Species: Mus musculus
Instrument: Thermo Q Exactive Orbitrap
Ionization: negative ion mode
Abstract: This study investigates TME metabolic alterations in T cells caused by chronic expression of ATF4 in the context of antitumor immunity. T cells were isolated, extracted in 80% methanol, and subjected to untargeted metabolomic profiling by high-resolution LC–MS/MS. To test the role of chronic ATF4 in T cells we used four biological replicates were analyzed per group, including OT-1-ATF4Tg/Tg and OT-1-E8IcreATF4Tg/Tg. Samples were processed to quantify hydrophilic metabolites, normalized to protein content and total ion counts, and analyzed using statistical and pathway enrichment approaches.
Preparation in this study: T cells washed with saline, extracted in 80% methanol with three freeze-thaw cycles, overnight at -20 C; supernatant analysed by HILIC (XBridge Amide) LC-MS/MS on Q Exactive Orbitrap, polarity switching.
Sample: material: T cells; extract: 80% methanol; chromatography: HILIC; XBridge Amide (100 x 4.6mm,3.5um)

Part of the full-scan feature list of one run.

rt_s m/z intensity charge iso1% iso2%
288 175.0615 2.2e4 - - -
288 96.9874 1.7e4 - - -
290 154.0622 3.0e4 - - -
290 156.0014 2.8e4 - - -
290 61.0200 2.4e4 - - -
290 207.0509 2.0e4 - - -
292 240.1353 3.4e4 - - -
292 315.1815 2.8e4 - - -
292 151.0235 2.1e4 - - -
292 68.9958 2.1e4 - - -
292 135.9710 1.7e4 - - -
295 162.8390 1.9e4 - - -
295 118.0760 1.9e4 - - -
295 191.0674 1.7e4 - - -
297 89.1128 1.1e5 - - -
297 121.1692 4.7e4 - - -
297 120.8891 2.6e4 - - -
297 213.0768 2.6e4 - - -
297 213.1494 2.0e4 - - -
297 157.1972 1.7e4 - - -
299 160.9115 3.8e4 - - -
299 118.0412 2.2e4 - - -
300 192.0666 3.1e5 - - -
300 89.0221 1.3e5 - - -
300 311.1685 9.5e4 - - -
300 134.9434 7.1e4 - - -
300 410.2217 6.6e4 - - -
300 187.0613 5.6e4 - - -
300 208.0728 5.4e4 - - -
300 121.0252 5.3e4 - - -
300 187.0014 5.3e4 - - -
300 158.9391 4.2e4 - - -
300 158.9949 4.0e4 - - -
300 84.0095 3.7e4 - - -
300 228.0432 3.2e4 - - -
300 142.0411 2.9e4 - - -
300 141.0113 2.6e4 - - -
300 213.0881 2.1e4 - - -
300 78.0350 2.0e4 - - -
300 194.9059 2.0e4 - - -
300 839.5704 2.0e4 - - -
300 241.1192 1.9e4 - - -
300 245.1030 1.8e4 - - -
302 130.0511 2.7e5 - - -
302 62.0213 3.2e4 - - -
302 143.0462 2.7e4 - - -
302 217.1080 2.6e4 - - -
302 169.9917 1.7e4 - - -
304 144.0415 8.2e4 - - -
304 163.0149 2.0e4 - - -
304 187.0473 1.8e4 - - -
304 159.0775 1.7e4 - - -
306 203.0925 3.1e5 1 12 -
306 416.0223 1.4e5 - - -
306 293.1757 5.7e4 - - -
306 116.9285 5.6e4 - - -
306 332.0591 3.8e4 - - -
306 123.0200 3.2e4 - - -
306 191.1078 2.8e4 - - -
306 189.0770 2.6e4 - - -
306 267.0904 2.6e4 - - -
306 790.5620 2.4e4 - - -
306 182.0572 2.0e4 - - -
306 198.1136 2.0e4 - - -
306 225.1131 1.9e4 - - -
307 125.0244 3.1e4 - - -
307 835.5382 2.2e4 - - -
307 125.0012 2.1e4 - - -
307 271.1192 2.1e4 - - -
307 198.1500 2.0e4 - - -
307 812.5484 1.9e4 - - -
309 130.0823 1.7e5 - - -
309 243.0809 3.2e4 - - -
309 165.0782 2.4e4 - - -
309 229.0982 2.1e4 - - -
309 76.0123 1.9e4 - - -
309 151.0236 1.9e4 - - -
309 157.0700 1.8e4 - - -
311 130.0511 2.8e5 - - -
311 145.0143 4.9e4 - - -
311 173.0456 4.7e4 - - -
311 166.0509 4.0e4 - - -
311 89.0146 3.4e4 - - -
311 165.0193 2.7e4 - - -
311 760.5187 2.7e4 - - -
311 212.0751 2.5e4 - - -
311 271.2276 2.4e4 - - -
311 836.5488 2.2e4 - - -
312 788.5499 1.0e5 1 58 -
312 130.1280 6.8e4 - - -
312 93.0095 3.9e4 - - -
312 92.0116 3.7e4 - - -
312 156.9975 3.7e4 - - -
312 886.5597 3.2e4 - - -
312 861.5559 2.9e4 1 63 -
312 242.1163 2.8e4 - - -
312 169.9917 2.6e4 - - -
312 156.0014 2.5e4 - - -
312 254.2206 2.4e4 - - -
312 311.2955 2.4e4 - - -
312 185.0455 2.3e4 - - -
312 786.5338 2.3e4 - - -
316 863.5707 2.8e4 - - -
316 261.1342 2.8e4 - - -
316 60.0198 2.4e4 - - -
316 227.0826 2.1e4 - - -
316 125.0609 1.9e4 - - -
316 132.0383 1.8e4 - - -
316 215.1288 1.7e4 - - -
318 201.0769 4.8e4 - - -
319 143.0714 1.9e5 - - -
319 87.0454 1.2e5 - - -
319 285.1262 4.6e4 - - -
319 187.0514 2.0e4 - - -
319 270.2518 1.9e4 - - -
321 130.2431 1.4e5 - - -
321 129.9310 8.8e4 - - -
321 88.9361 8.1e4 - - -
321 116.2029 5.2e4 - - -
321 88.9373 3.8e4 - - -
321 203.0562 3.4e4 - - -
321 115.9398 2.9e4 - - -
321 163.0149 2.1e4 - - -
321 118.8981 1.9e4 - - -
323 200.1292 3.4e4 - - -
323 180.0780 1.7e4 - - -
324 122.9758 2.0e4 - - -
324 68.9958 1.7e4 - - -
326 158.9118 4.6e4 - - -
326 160.9413 3.8e4 - - -
326 228.0643 2.3e4 - - -
326 160.0438 2.3e4 - - -
326 143.0826 2.3e4 - - -
330 144.0416 5.8e4 - - -
330 76.0123 1.8e4 - - -
333 88.0123 9.4e4 - - -
333 184.9858 7.0e4 - - -
333 168.0667 6.9e4 - - -
333 169.0119 6.7e4 - - -
333 223.0199 5.3e4 - - -
333 266.1606 4.6e4 - - -
333 554.3471 4.3e4 - - -
333 220.8872 3.1e4 - - -
333 141.0225 2.9e4 - - -
333 204.0432 2.8e4 - - -
333 161.0820 2.4e4 - - -
333 136.0484 2.1e4 - - -
333 229.1082 2.0e4 - - -
333 263.0436 1.9e4 - - -
335 129.0192 5.7e4 - - -
335 169.0507 4.0e4 - - -
335 123.9021 3.3e4 - - -
335 141.0124 2.4e4 - - -
335 159.9923 1.8e4 - - -
336 197.8079 4.1e5 - - -
336 199.8049 1.9e5 - - -
336 130.0831 1.6e5 - - -
336 144.9674 3.5e4 - - -
336 152.0465 2.2e4 - - -
336 134.0539 2.0e4 - - -
336 213.0879 2.0e4 - - -
336 156.1031 1.9e4 - - -
336 255.8221 1.9e4 - - -
338 243.1601 3.6e4 - - -
338 119.0309 3.3e4 - - -
338 89.0332 2.6e4 - - -
340 130.0511 2.9e5 - - -
340 116.0675 6.3e4 - - -
340 129.9330 6.3e4 - - -
340 88.9372 5.8e4 - - -
340 325.1843 4.0e4 - - -
340 94.9720 2.2e4 - - -
340 257.8190 1.9e4 - - -
340 198.1137 1.8e4 - - -
340 271.2278 1.7e4 - - -
342 127.0013 5.5e4 - - -
342 156.9975 4.3e4 - - -
342 173.0932 1.8e4 - - -
343 238.9938 5.2e4 - - -
343 130.1039 3.6e4 - - -
343 130.0974 3.2e4 - - -
343 124.0040 2.2e4 - - -
345 130.1267 7.1e4 - - -
345 129.0193 6.0e4 - - -
345 94.9807 4.1e4 - - -
345 89.0341 3.5e4 - - -
345 138.0283 2.1e4 - - -
345 125.0438 2.0e4 - - -
347 124.0516 2.5e4 - - -
347 152.0466 2.1e4 - - -
347 118.0411 2.1e4 - - -
347 132.0667 1.7e4 - - -
349 130.0824 1.8e5 - - -
349 119.0308 3.9e4 - - -
349 115.9399 2.9e4 - - -
349 163.0805 2.7e4 - - -
349 118.8984 1.9e4 - - -
350 130.0511 3.0e5 - - -
350 116.0682 5.4e4 - - -
350 129.0606 2.7e4 - - -
350 60.0198 2.6e4 - - -
350 167.8777 1.9e4 - - -
350 116.0380 1.9e4 - - -
350 213.0880 1.8e4 - - -
352 130.2428 1.5e5 - - -
352 89.1127 1.4e5 - - -
352 116.2029 5.4e4 - - -
352 130.0715 4.3e4 - - -
352 202.0261 3.2e4 - - -
352 130.0985 2.5e4 - - -
352 228.0643 2.3e4 - - -
352 134.8651 1.8e4 - - -
354 190.0544 3.3e5 - - -
354 99.0087 8.0e4 - - -
354 218.0063 2.3e4 - - -
356 176.0388 1.0e5 - - -
356 181.0506 8.5e4 - - -
356 129.9329 6.3e4 - - -
356 88.9372 5.9e4 - - -
356 241.1808 2.5e4 - - -
356 108.0455 2.4e4 - - -
356 336.9712 2.2e4 - - -
356 207.0509 2.1e4 - - -
356 178.0622 1.8e4 - - -
356 78.0350 1.7e4 - - -
357 120.0383 2.3e5 - - -
357 130.0925 1.9e5 - - -
357 210.1036 6.5e4 - - -
357 116.0760 6.1e4 - - -
357 156.9977 4.3e4 - - -
357 270.1246 3.7e4 - - -
357 129.0605 3.0e4 - - -
357 174.0232 2.2e4 - - -
359 111.0451 2.9e4 - - -
359 155.0350 2.4e4 - - -
361 157.9942 1.9e5 - - -
361 248.9731 8.0e4 - - -
361 129.0194 7.8e4 - - -
361 130.1042 4.3e4 - - -
361 89.0342 4.3e4 - - -
361 141.0227 3.3e4 - - -
361 216.0246 2.8e4 - - -
361 190.0179 2.0e4 - - -
362 217.0029 2.8e5 - - -
362 201.0255 2.7e5 - - -
362 71.0139 1.8e5 - - -
362 166.0180 1.8e5 - - -
362 163.0725 5.3e4 - - -
362 171.0274 4.1e4 - - -
362 357.0616 4.1e4 - - -
362 157.0982 3.5e4 - - -
362 203.0230 3.3e4 - - -
362 130.0761 2.8e4 - - -
362 134.0611 2.5e4 - - -
362 116.0435 2.2e4 - - -
362 172.9579 2.2e4 - - -
362 130.0397 2.1e4 - - -
362 213.1495 1.8e4 - - -
362 227.0046 1.8e4 - - -
364 311.1686 9.0e4 - - -
364 325.1844 7.1e4 - - -
364 89.0025 6.9e4 - - -
364 339.2002 2.9e4 - - -
364 196.0285 2.4e4 - - -
364 152.0646 1.8e4 - - -
364 198.1134 1.7e4 - - -
368 136.8916 2.1e5 - - -
368 214.0276 1.0e5 - - -
368 201.8021 9.1e4 - - -
368 135.8947 7.5e4 - - -
368 170.8332 6.1e4 - - -
368 175.0012 4.7e4 - - -
368 130.0702 4.2e4 - - -
368 119.0308 3.8e4 - - -
368 168.8363 3.8e4 - - -
368 142.9808 3.7e4 - - -
368 226.9963 3.5e4 - - -
368 119.0313 3.4e4 - - -
368 183.0541 3.2e4 - - -
368 130.1054 3.1e4 - - -
368 137.8919 2.6e4 - - -
368 132.9001 2.6e4 - - -
368 116.1054 2.2e4 - - -
368 138.0561 2.1e4 - - -
368 242.7900 2.0e4 - - -
369 255.8220 1.5e5 - - -
369 257.8191 1.4e5 - - -
369 192.0335 1.3e5 - - -
369 130.2429 1.0e5 - - -
369 129.9309 8.4e4 - - -
369 89.0478 5.9e4 - - -
369 193.8155 5.5e4 - - -
369 130.1282 5.4e4 - - -
369 155.9111 5.4e4 - - -
369 182.8345 5.0e4 - - -
369 132.8678 4.3e4 - - -
369 248.0797 3.8e4 - - -
369 222.9679 3.2e4 - - -
369 166.8606 3.0e4 - - -
369 174.9643 2.8e4 - - -
369 168.8577 2.3e4 - - -
369 118.8981 2.3e4 - - -
369 258.7641 2.3e4 - - -
369 190.1084 1.8e4 - - -
371 186.1136 6.2e4 - - -
371 184.8317 4.6e4 - - -
371 152.0023 3.7e4 - - -
371 129.8930 2.3e4 - - -
373 151.0612 3.1e5 - - -
373 130.0828 1.6e5 - - -
373 210.9314 4.6e4 - - -
373 195.0874 2.5e4 - - -
373 315.2541 1.9e4 - - -
375 259.0952 3.5e4 - - -
375 131.8900 2.3e4 - - -
376 116.9725 1.8e5 - - -
376 130.0833 1.5e5 - - -
376 208.9345 1.2e5 - - -
376 119.0313 3.3e4 - - -
376 192.9585 3.0e4 - - -
376 187.0513 2.0e4 - - -
378 94.9905 4.4e5 - - -
378 146.0282 3.8e4 - - -
378 330.9191 2.9e4 - - -
378 161.0818 2.2e4 - - -
380 146.8757 3.0e4 - - -
380 252.9413 2.2e4 - - -
382 229.1443 2.3e4 - - -
382 162.0231 2.1e4 - - -
382 129.2095 2.1e4 - - -
383 164.8361 4.3e5 - - -
383 201.8019 1.1e5 - - -
383 129.0193 8.8e4 - - -
383 148.8638 3.1e4 - - -
383 243.0620 3.0e4 - - -
383 198.9544 2.9e4 - - -
383 180.0667 2.3e4 - - -
383 170.9113 1.9e4 - - -
385 216.9054 4.7e4 - - -
385 89.9960 2.2e4 - - -
385 76.0123 2.0e4 - - -
387 144.8787 3.1e4 - - -
388 473.4540 2.7e4 - - -
392 89.0302 3.5e4 - - -
392 136.0074 2.3e4 - - -
394 623.0002 2.4e4 - - -
395 311.1685 8.2e4 - - -
395 551.3265 5.5e4 - - -
395 156.0434 3.9e4 - - -
395 496.3276 3.6e4 - - -
395 214.9083 3.2e4 - - -
395 553.9914 3.2e4 - - -
395 514.6598 2.9e4 - - -
395 218.9025 2.6e4 - - -
395 198.9344 2.3e4 - - -
395 214.1449 2.2e4 - - -
397 445.9871 6.6e4 - - -
397 89.0296 3.5e4 - - -
397 128.0104 3.5e4 - - -
397 838.6785 3.3e4 - - -
397 801.3419 2.6e4 - - -
397 196.9733 1.9e4 - - -
399 353.9873 1.4e5 - - -
399 408.9876 1.3e5 - - -
399 427.6544 1.2e5 - - -
399 381.4875 9.5e4 - - -
399 466.9834 7.8e4 - - -
399 438.4847 6.1e4 - - -
399 434.4905 5.8e4 - - -
399 428.9854 5.1e4 - - -
399 197.0221 5.0e4 - - -
399 463.6547 4.4e4 - - -
399 429.6514 4.3e4 - - -
399 551.9916 4.1e4 - - -
399 458.9954 3.7e4 - - -
399 425.6568 3.7e4 - - -
399 180.9466 3.6e4 - - -
399 329.9811 3.0e4 - - -
399 658.6684 2.9e4 - - -
399 660.0003 2.3e4 - - -
399 319.2410 2.0e4 - - -
400 330.4814 4.2e5 - - -
400 355.9844 3.2e5 - - -
400 299.9855 1.9e5 - - -
400 460.9924 1.9e5 - - -
400 127.9435 1.6e5 - - -
400 382.4859 1.5e5 - - -
400 305.9767 1.4e5 - - -
400 437.4857 1.0e5 - - -
400 410.9844 9.3e4 - - -
400 426.9882 9.2e4 - - -
400 496.9930 9.1e4 - - -
400 127.0169 8.6e4 - - -
400 445.3218 8.1e4 - - -
400 135.0122 7.0e4 - - -
400 446.6530 4.6e4 - - -
400 550.6610 4.5e4 - - -
400 380.4890 4.5e4 - - -
400 481.3217 4.4e4 - - -
400 275.4809 4.3e4 - - -
